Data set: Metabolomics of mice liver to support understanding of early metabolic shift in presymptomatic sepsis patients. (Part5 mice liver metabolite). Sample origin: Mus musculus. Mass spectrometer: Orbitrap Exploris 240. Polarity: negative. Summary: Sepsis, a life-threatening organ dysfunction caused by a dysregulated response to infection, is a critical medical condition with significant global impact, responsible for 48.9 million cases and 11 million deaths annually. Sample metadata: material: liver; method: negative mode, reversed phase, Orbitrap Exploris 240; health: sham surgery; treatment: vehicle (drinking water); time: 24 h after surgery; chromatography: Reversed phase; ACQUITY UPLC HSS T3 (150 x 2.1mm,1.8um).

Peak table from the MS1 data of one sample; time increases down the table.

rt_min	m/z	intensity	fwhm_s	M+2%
11.61	134.895	1.1e5	3	-
11.61	183.856	9.2e4	3	-
11.61	527.807	5.5e4	16	-
11.61	158.939	4.9e4	6	-
11.61	83.931	4.6e4	22	-
11.61	500.783	4.4e4	13	-
11.61	597.790	4.4e4	7	-
11.61	141.937	4.0e4	21	-
11.61	174.952	3.7e4	9	-
11.61	102.957	3.6e4	10	-
11.61	178.961	3.5e4	7	-
11.61	464.163	3.5e4	11	-
11.61	171.947	3.4e4	27	-
11.61	612.749	3.3e4	5	-
11.62	176.949	4.2e4	46	-
11.62	174.926	3.8e4	34	-
11.62	181.907	3.8e4	61	-
11.63	178.904	4.1e4	50	-
11.64	417.848	3.9e4	21	-
11.64	793.690	3.3e4	11	-
11.65	102.934	7.7e4	5	-
11.65	616.767	4.1e4	13	-
11.65	579.809	3.3e4	6	-
11.65	347.840	3.3e4	6	-
11.66	309.857	4.7e4	44	-
11.66	384.874	4.0e4	17	-
11.66	302.874	4.0e4	82	-
11.66	343.893	3.8e4	5	-
11.66	339.233	3.7e4	5	-
11.67	669.748	3.5e4	20	-
11.67	450.841	3.4e4	9	-
11.68	414.851	3.5e4	15	-
11.68	517.778	3.4e4	10	-
11.70	146.884	3.5e4	51	-
11.70	327.906	3.4e4	7	-
11.71	152.978	3.5e4	5	-
11.71	256.920	3.3e4	32	-
11.71	526.809	3.3e4	13	-
11.72	102.934	1.0e5	5	-
11.72	365.884	5.0e4	32	-
11.72	186.934	4.5e4	75	-
11.72	290.890	3.3e4	18	-
11.73	147.942	4.6e4	31	-
11.73	250.884	4.0e4	41	-
11.75	680.057	1.1e5	5	42
11.75	670.027	5.9e4	5	-
11.75	372.899	3.4e4	4	-
11.76	133.907	1.9e5	213	-
11.76	289.895	4.8e4	257	-
11.76	394.817	3.4e4	7	-
11.76	340.203	3.4e4	25	-
11.76	308.863	3.4e4	6	-
11.76	507.834	3.3e4	5	-
11.77	223.901	1.3e5	22	-
11.77	174.926	4.4e4	11	-
11.77	556.719	4.3e4	42	-
11.77	463.890	3.7e4	5	-
11.77	251.915	3.4e4	9	-
11.78	102.934	7.5e4	4	-
11.78	162.934	4.1e4	11	-
11.78	557.870	4.0e4	14	-
11.78	561.864	3.7e4	16	-
11.78	216.870	3.6e4	22	-
11.78	418.845	3.2e4	8	-
11.79	276.896	3.4e4	30	-
11.81	248.922	3.3e4	32	-
11.81	624.754	3.3e4	16	-
11.82	274.960	4.2e4	72	-
11.82	166.994	3.3e4	28	-
11.83	147.935	4.0e4	45	-
11.83	464.163	3.8e4	18	-
11.83	550.799	3.5e4	12	-
11.83	309.174	3.3e4	5	-
11.84	667.703	3.5e4	16	-
11.85	367.877	3.7e4	17	-
11.85	192.890	3.4e4	26	-
11.86	793.689	3.9e4	23	-
11.86	318.890	3.5e4	12	-
11.87	748.723	3.5e4	9	-
11.88	101.981	3.8e4	51	-
11.88	228.897	3.5e4	16	-
11.89	372.901	3.9e4	5	-
11.89	860.676	3.3e4	23	-
11.90	102.934	7.2e4	6	-
11.91	285.853	3.8e4	87	-
11.91	204.974	3.2e4	40	-
11.93	622.761	5.4e4	84	-
11.93	100.954	4.1e4	19	-
11.93	305.870	3.8e4	38	-
11.94	165.844	4.9e4	51	-
11.94	246.908	3.9e4	7	-
11.95	219.951	1.1e5	26	-
11.95	452.922	4.7e4	60	-
11.95	262.858	4.5e4	14	-
11.95	468.815	4.3e4	20	-
11.95	350.857	3.4e4	9	-
11.96	136.906	4.0e4	16	-
11.96	348.839	3.7e4	18	-
11.97	218.952	4.2e4	34	-
11.97	538.800	3.4e4	9	-
